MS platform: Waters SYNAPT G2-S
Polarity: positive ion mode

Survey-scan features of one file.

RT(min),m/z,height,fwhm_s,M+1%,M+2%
1.79,273.8893,5.1e2,31,-,-
1.79,196.9130,4.9e2,28,-,-
1.79,111.9685,4.9e2,53,-,-
1.79,149.9077,4.9e2,28,-,-
1.79,266.9160,4.0e2,36,-,-
1.79,152.9231,2.5e2,28,-,-
1.85,173.0794,3.8e3,41,-,-
1.85,124.9562,4.1e2,41,-,-
1.93,132.0809,2.7e3,17,-,-
1.93,157.0835,2.4e3,24,-,-
1.93,115.0543,2.0e3,24,-,-
1.93,130.0655,1.9e3,24,-,-
1.93,247.1287,1.0e3,25,-,-
1.99,241.0143,1.7e3,24,-,-
2.05,132.1025,1.4e3,25,-,-
2.13,136.0760,2.7e3,12,-,-
2.13,245.0993,2.5e3,13,-,-
2.13,197.1285,2.0e3,29,-,-
2.27,133.0861,2.8e3,36,-,-
2.27,213.1096,2.2e3,34,-,-
2.27,838.2278,2.0e3,25,-,-
2.33,177.1125,2.2e3,34,-,-
2.33,583.3031,1.2e3,34,-,-
2.41,257.0992,2.5e3,20,-,-
2.41,223.0941,2.0e3,20,-,-
2.41,333.1502,1.8e3,20,-,-
2.47,171.0998,1.2e3,17,-,-
2.53,187.0960,4.5e3,32,-,-
2.53,169.0862,3.6e3,12,-,-
2.53,303.1412,3.5e3,12,-,-
2.53,258.0181,2.8e3,32,-,-
2.53,283.1148,2.7e3,12,-,-
2.53,195.0997,1.4e3,24,-,-
2.53,243.0530,6.9e2,20,-,-
2.61,151.0759,1.8e3,17,-,-
2.67,267.1194,1.0e3,25,-,-
2.67,301.0753,4.0e2,77,-,-
2.67,282.2226,3.6e2,28,-,-
2.75,585.2123,3.4e3,32,49,-
2.75,589.6855,3.1e3,28,59,-
2.75,272.0334,3.0e3,12,-,-
2.75,347.1664,2.8e3,21,-,-
2.75,286.0128,2.8e3,12,-,-
2.75,271.1145,2.4e3,21,-,-
2.75,181.0536,1.6e3,20,22,-
2.75,139.0069,1.3e3,37,-,-
2.75,365.1091,4.5e2,32,-,-
2.75,173.9613,3.7e2,33,-,-
2.81,582.2045,2.9e3,36,61,-
2.81,622.1816,2.7e3,28,69,-
2.81,563.2297,2.0e3,28,51,-
2.81,629.6648,2.0e3,28,71,-
2.81,625.1898,1.9e3,24,39,-
2.81,591.1889,1.8e3,20,50,-
2.81,273.1309,1.2e3,25,-,-
2.81,138.9900,6.3e2,197,-,-
2.81,772.2911,6.2e2,85,-,-
2.81,191.9321,5.1e2,96,-,-
2.81,213.8885,3.7e2,50,-,-
2.89,265.1034,6.9e2,57,-,-
2.89,261.1303,4.3e2,37,-,-
2.89,382.0777,3.4e2,28,-,-
2.94,391.1924,2.6e3,17,-,-
2.94,114.9711,9.6e2,119,-,-
2.94,269.9110,8.9e2,45,-,-
2.94,209.1163,6.5e2,37,-,-
2.94,414.2682,5.4e2,106,-,-
2.94,138.9637,4.7e2,106,-,-
3.00,251.1251,1.6e3,12,-,-
3.00,317.1201,1.1e3,20,-,-
3.00,157.0849,1.0e3,37,-,-
3.00,834.2470,3.9e2,45,-,-
3.00,149.0237,2.9e2,137,-,-
3.08,317.1571,1.8e3,20,-,-
3.08,193.1312,5.0e2,37,-,-
3.08,227.8813,4.9e2,28,-,-
3.08,209.9445,4.3e2,81,-,-
3.08,270.8925,3.1e2,45,-,-
3.08,177.9013,3.1e2,141,-,-
3.14,286.9220,7.8e2,53,-,-
3.14,243.8835,3.8e2,109,-,-
3.14,215.0158,3.8e2,53,-,-
3.14,648.0041,3.4e2,25,-,-
3.14,125.9727,2.7e2,81,-,-
3.22,347.2029,4.2e3,16,15,-
3.22,299.1460,2.3e3,16,-,-
3.22,119.0875,6.6e2,20,-,-
3.22,279.1193,4.2e2,45,-,-
3.22,143.9597,4.1e2,37,-,-
3.22,234.9411,2.7e2,36,-,-
3.28,435.2180,1.4e3,20,-,-
3.28,181.9340,7.6e2,48,-,-
3.28,361.1480,5.6e2,28,-,-
3.28,371.1304,4.1e2,28,-,-
3.28,217.8850,2.1e2,36,-,-
3.36,439.1686,1.4e3,45,-,-
3.36,166.9592,5.0e2,78,-,-
3.36,307.8603,4.1e2,106,-,-
3.36,182.0584,2.9e2,48,-,-
3.36,242.9809,2.3e2,48,-,-
3.41,465.2653,2.5e3,20,-,-
3.41,271.1512,1.1e3,12,-,-
3.41,124.9563,4.5e2,101,-,-
3.41,173.9303,3.2e2,69,-,-
3.41,109.9695,3.0e2,76,-,-
3.41,167.1062,2.1e2,20,-,-
3.47,361.1820,2.0e3,20,-,-
3.47,114.9645,5.3e2,52,-,-
3.47,137.9646,5.3e2,60,-,-
3.47,197.9084,4.2e2,48,-,-
3.47,822.7584,3.7e2,73,-,-
3.47,156.0422,2.9e2,161,-,-
3.47,193.0835,2.4e2,51,-,-
3.55,229.1405,2.9e3,32,-,-
3.55,103.9561,4.5e2,185,-,-
3.55,140.9954,3.7e2,32,-,-
3.55,275.8877,3.2e2,20,-,-
3.55,165.9217,2.3e2,36,-,-
3.61,391.2292,4.1e3,20,22,-
3.61,197.9151,7.1e2,61,-,-
3.61,227.8846,6.6e2,51,-,-
3.61,124.9650,5.5e2,78,-,-
3.61,213.8868,3.3e2,28,-,-
3.61,250.9565,3.1e2,36,-,-
3.61,258.8862,3.0e2,88,-,-
3.69,229.1416,3.1e3,25,-,-
3.69,243.1195,1.3e3,21,-,-
3.69,213.9223,6.2e2,52,-,-
3.69,270.9078,4.9e2,73,-,-
3.69,215.9792,3.4e2,25,-,-
3.69,234.8632,3.2e2,45,-,-
3.69,113.9408,3.1e2,53,-,-
3.69,108.9618,3.1e2,164,-,-
3.69,110.9773,1.7e2,25,-,-
3.75,223.0940,3.8e3,16,-,-
3.75,141.9836,1.8e3,226,-,-
3.75,141.9589,1.4e3,144,-,-
3.75,509.2911,1.4e3,20,-,-
3.75,381.0781,4.7e2,105,-,-
3.75,225.9109,3.6e2,76,-,-
3.75,177.9568,3.6e2,33,-,-
3.75,105.9642,3.0e2,40,-,-
3.75,174.1276,2.8e2,65,-,-
3.82,245.8941,2.7e3,197,-,-
3.82,285.1300,1.7e3,20,-,-
3.82,250.8997,1.6e3,184,-,-
3.82,405.2081,1.6e3,23,-,-
3.82,269.9091,9.8e2,69,-,-
3.82,116.9755,4.6e2,129,-,-
3.82,210.9313,3.0e2,45,-,-
3.82,169.9324,1.7e2,33,-,-
3.82,288.9225,1.6e2,40,-,-
3.88,317.1925,1.3e3,20,-,-
3.88,365.1046,5.8e2,88,-,-
3.88,266.9151,4.4e2,89,-,-
3.88,197.9191,4.3e2,28,-,-
3.88,714.7018,3.9e2,33,-,-
3.88,357.8397,3.4e2,81,-,-
3.88,126.9605,2.7e2,121,-,-
3.88,263.9056,2.6e2,32,-,-
3.88,116.9707,2.5e2,28,-,-
3.88,130.0087,2.3e2,36,-,-
3.88,119.0895,2.2e2,36,-,-
3.94,102.0135,7.3e2,105,-,-
3.94,512.5775,6.5e2,15,99,-
3.94,771.7978,5.4e2,88,-,-
3.94,523.2696,4.6e2,20,-,-
3.94,153.9119,2.9e2,53,-,-
3.94,168.9175,2.7e2,40,-,-
3.94,119.9573,2.0e2,41,-,-
4.02,309.9365,1.1e3,89,-,-
4.02,771.2805,9.4e2,43,-,-
4.02,414.2698,7.1e2,48,-,-
4.02,100.5105,4.5e2,72,-,-
4.02,217.8602,4.1e2,157,-,-
4.02,331.8832,3.7e2,64,-,-
4.02,296.9051,2.7e2,45,-,-
4.02,375.8516,2.2e2,20,-,-
4.08,435.2549,2.5e3,28,25,-
4.08,269.1346,2.0e3,28,-,-
4.08,286.9198,9.0e2,65,-,-
4.08,193.9170,6.6e2,81,-,-
4.08,222.9585,5.9e2,132,-,-
4.08,291.8616,4.4e2,28,-,-
4.08,158.1178,3.7e2,121,-,-
4.08,179.9900,3.5e2,28,-,-
4.08,206.9480,2.4e2,53,-,-
4.08,124.0873,2.4e2,25,-,-
4.16,246.8940,5.0e2,68,-,-
4.16,213.8891,4.8e2,36,-,-
4.16,159.9569,4.0e2,117,-,-
4.16,210.9376,3.5e2,36,-,-
4.16,287.9170,3.1e2,32,-,-
4.16,144.9929,3.0e2,104,-,-
4.16,143.9595,2.8e2,48,-,-
4.16,839.2246,2.0e2,23,-,-
4.16,105.9543,1.9e2,20,-,-
4.21,100.9573,2.4e3,263,-,-
4.21,218.9279,2.1e3,209,-,-
4.21,361.2190,1.9e3,36,-,-
4.21,553.3167,8.3e2,20,-,-
4.21,209.9382,6.0e2,40,-,-
4.21,292.8582,3.5e2,41,-,-
4.21,310.9367,3.1e2,41,-,-
4.21,133.0652,2.0e2,56,-,-
4.21,174.9362,1.9e2,52,-,-
4.29,527.2023,1.8e3,12,-,-
4.29,283.0779,1.0e3,20,-,-
4.29,149.9068,6.7e2,157,-,-
4.29,282.2201,3.0e2,101,-,-
4.29,250.9539,2.7e2,48,-,-
4.35,449.2348,9.0e2,36,29,-
4.35,783.2796,5.1e2,101,-,-
4.35,331.1720,4.7e2,40,-,-
4.35,110.0089,2.4e2,101,-,-
4.41,118.0652,2.0e3,28,-,-
4.41,477.1419,1.9e3,15,-,-
4.41,141.9711,1.2e3,12,-,-
4.41,830.7397,6.2e2,28,-,-
4.41,798.2475,4.6e2,88,-,-
4.41,195.1223,4.5e2,32,-,-
4.49,413.2646,2.7e3,45,-,-
4.49,257.1368,9.7e2,20,-,-
4.49,193.1311,3.6e2,80,-,-
4.55,170.0965,1.2e3,209,-,-
4.55,143.9810,4.0e2,65,-,-
4.55,831.2340,2.3e2,36,-,-
4.63,479.2809,1.9e3,28,18,-
4.63,227.8828,6.9e2,53,-,-
4.63,179.1058,4.8e2,56,-,-
4.63,100.5101,3.3e2,32,-,-
4.63,185.8849,3.2e2,53,-,-
4.63,262.8564,2.3e2,53,-,-
4.68,157.0856,2.5e3,16,-,-
4.68,158.9615,1.5e3,197,-,-
4.68,135.9928,5.4e2,88,-,-
4.68,301.0751,5.2e2,89,-,-
4.68,173.9304,3.1e2,53,-,-
4.68,229.0361,2.4e2,25,-,-
4.68,113.9404,2.2e2,61,-,-
4.68,168.9176,2.0e2,60,-,-
4.68,178.9091,1.9e2,32,-,-
4.76,191.9318,7.0e2,60,-,-
4.76,131.9505,6.5e2,73,-,-
4.76,597.3450,5.3e2,23,-,-
4.76,331.8829,5.0e2,23,-,-
4.76,138.9636,4.6e2,64,-,-
4.76,245.1158,3.8e2,15,-,-
4.76,288.9179,3.7e2,28,-,-
4.76,308.8675,2.0e2,48,-,-
4.82,171.1497,9.9e2,44,-,-
4.82,197.9171,6.5e2,28,-,-
4.82,838.2185,4.5e2,44,-,-
4.82,772.2817,4.3e2,28,-,-
4.82,243.8836,3.8e2,25,-,-
4.82,237.9381,2.6e2,51,-,-
4.82,116.9514,1.2e2,35,-,-
4.88,177.1275,7.9e2,20,-,-
4.88,493.2607,7.6e2,40,-,-
4.88,833.7544,6.3e2,48,-,-
4.88,414.2654,5.8e2,56,-,-
4.88,214.9181,5.1e2,61,-,-
4.88,219.9301,5.0e2,33,-,-
4.88,210.9286,2.9e2,28,-,-
4.88,134.9425,2.2e2,56,-,-
4.88,133.9743,2.1e2,56,-,-
4.88,139.9637,2.0e2,36,-,-
4.88,811.7712,2.0e2,36,-,-
4.96,167.9173,2.3e3,214,-,-
4.96,192.9486,1.5e3,120,-,-
4.96,223.9070,7.0e2,162,-,-
4.96,144.9821,3.7e2,121,-,-
4.96,251.9036,2.9e2,44,-,-
4.96,110.9615,2.6e2,56,-,-
4.96,149.9540,2.0e2,48,-,-
5.02,208.9437,2.8e3,169,-,-
5.02,405.2440,1.9e3,40,-,-
5.02,156.8903,1.1e3,76,-,-
5.02,375.1980,6.5e2,63,-,-
5.02,247.8921,4.0e2,16,-,-
5.02,207.9852,3.2e2,28,-,-
5.02,375.8499,2.4e2,33,-,-
5.02,100.9323,2.2e2,35,-,-
5.02,258.8853,2.1e2,23,-,-
5.09,151.9226,2.1e3,80,-,-
5.09,229.1411,1.5e3,16,-,-
5.09,117.9596,1.1e3,76,-,-
5.09,142.9665,8.7e2,218,-,-
5.09,161.0958,6.0e2,23,-,-
5.09,307.8608,5.1e2,41,-,-
5.09,279.8640,5.1e2,36,-,-
5.09,187.1260,4.0e2,121,-,-
5.09,193.9322,3.9e2,44,-,-
5.09,830.2445,3.9e2,25,-,-
5.09,206.9479,3.0e2,53,-,-
5.09,263.9045,2.9e2,31,-,-
5.09,192.9202,2.8e2,53,-,-
5.09,125.9653,2.5e2,20,-,-
5.15,217.1046,1.1e3,141,-,-
5.15,309.9362,1.1e3,73,27,-
5.15,197.9151,7.9e2,48,-,-
5.15,133.0650,4.7e2,36,-,-
5.15,102.9548,4.5e2,80,-,-
5.15,192.9381,2.9e2,84,-,-
5.15,221.1625,2.9e2,56,-,-
5.15,830.7293,2.9e2,40,-,-
5.15,116.9626,2.3e2,28,-,-
5.15,132.9548,2.3e2,43,-,-
5.15,406.2529,2.2e2,31,-,-
5.15,169.9059,1.8e2,21,-,-
5.23,233.1144,2.5e3,12,-,-
5.23,236.9385,1.8e3,189,-,-
5.23,247.8884,5.7e2,28,-,-
5.23,242.8901,5.3e2,177,-,-
5.23,220.1112,4.3e2,44,-,-
5.23,125.9724,2.8e2,60,-,-
5.23,243.8982,2.6e2,43,-,-
5.23,178.1223,2.3e2,44,-,-
5.23,824.2589,2.0e2,20,-,-
5.29,117.9352,1.3e3,80,-,-
5.29,523.3067,1.2e3,40,23,-
5.29,172.9771,7.5e2,141,-,-
5.29,217.8851,2.3e2,43,-,-
5.29,281.8434,1.9e2,36,-,-
5.35,290.8576,1.7e3,80,-,-
5.35,114.9715,1.1e3,113,-,-
5.35,150.9146,5.8e2,73,-,-
5.35,199.1797,5.1e2,20,-,-
5.35,140.9932,4.2e2,117,-,-
5.35,105.9626,2.7e2,56,-,-
5.35,179.9901,2.5e2,60,-,-
5.35,145.9557,2.0e2,48,-,-
5.35,193.9451,1.8e2,48,-,-
5.35,156.9654,1.8e2,41,-,-
5.43,112.9562,2.2e3,89,-,-
5.43,184.8853,1.4e3,80,-,-
5.43,181.9327,1.2e3,76,-,-
5.43,270.8894,1.0e3,76,-,-
5.43,117.9601,9.8e2,32,-,-
5.43,215.8885,6.4e2,44,-,-
5.43,185.9264,5.6e2,12,-,-
5.43,213.8896,5.0e2,44,-,-
5.43,192.9288,4.5e2,28,-,-
5.43,152.9229,2.6e2,51,-,-
5.43,149.9271,1.9e2,23,-,-
5.43,285.8793,1.6e2,28,-,-
5.48,130.9666,2.1e3,84,-,-
5.48,269.9106,1.0e3,64,-,-
5.48,179.9173,7.1e2,36,-,-
5.48,422.1269,6.3e2,16,-,-
5.48,241.8839,5.8e2,84,-,-
5.48,201.8876,3.6e2,56,-,-
5.48,262.8580,2.6e2,44,-,-
5.48,174.1264,1.9e2,20,-,-
5.56,115.9645,2.7e3,238,-,-
5.56,419.2236,1.0e3,28,-,-
5.56,136.9217,8.8e2,48,-,-
5.56,101.9402,4.3e2,56,-,-
5.56,101.9648,3.2e2,96,-,-
5.56,100.5105,3.0e2,20,-,-
5.56,838.7201,2.5e2,20,-,-
5.62,126.9718,1.7e3,221,-,-
5.70,822.7561,9.2e2,20,-,-
5.70,772.2877,6.4e2,17,-,-
5.70,537.2866,5.8e2,25,-,-
5.76,449.2707,2.6e3,20,-,-
5.76,331.2086,2.1e3,12,-,-
5.76,838.2271,1.0e3,24,-,-
5.90,715.2086,2.7e3,20,-,-
5.96,139.9882,4.2e3,259,-,-
6.81,782.2751,4.0e3,38,-,-
6.81,838.8981,3.0e3,35,-,-
6.90,849.0615,2.8e3,30,-,-
6.96,113.9641,3.5e3,89,-,-
7.24,822.9440,1.7e3,33,-,-
7.31,814.5216,3.4e3,26,-,-
7.45,125.0965,3.3e3,42,-,-
7.59,681.4009,3.1e3,21,-,-
7.59,660.3858,2.0e3,38,-,-
7.74,557.1615,4.2e3,26,-,-
7.74,527.3077,3.5e3,35,-,-
7.74,461.2700,2.8e3,26,-,-
7.74,733.4323,2.3e3,35,-,-
7.74,327.5640,1.9e3,17,-,-
7.80,117.9599,1.7e3,54,-,-
7.88,641.4031,2.6e3,21,-,-
7.88,118.0866,1.9e3,64,-,-
7.94,553.3525,4.5e3,30,-,-
7.94,784.5009,4.1e3,30,-,-
7.94,755.4473,2.4e3,38,-,-
7.94,745.4811,1.9e3,35,-,-
8.02,115.9644,3.8e3,92,-,-
8.02,505.7993,3.1e3,21,-,-
8.09,526.3178,4.5e3,14,-,-
8.17,580.3417,4.5e3,17,-,-
8.17,713.4255,3.5e3,21,-,-
8.23,614.3702,4.5e3,30,-,-
8.23,662.4055,4.5e3,25,-,-
8.23,245.1544,4.4e3,16,-,-
10.59,730.0508,4.5e3,17,-,-
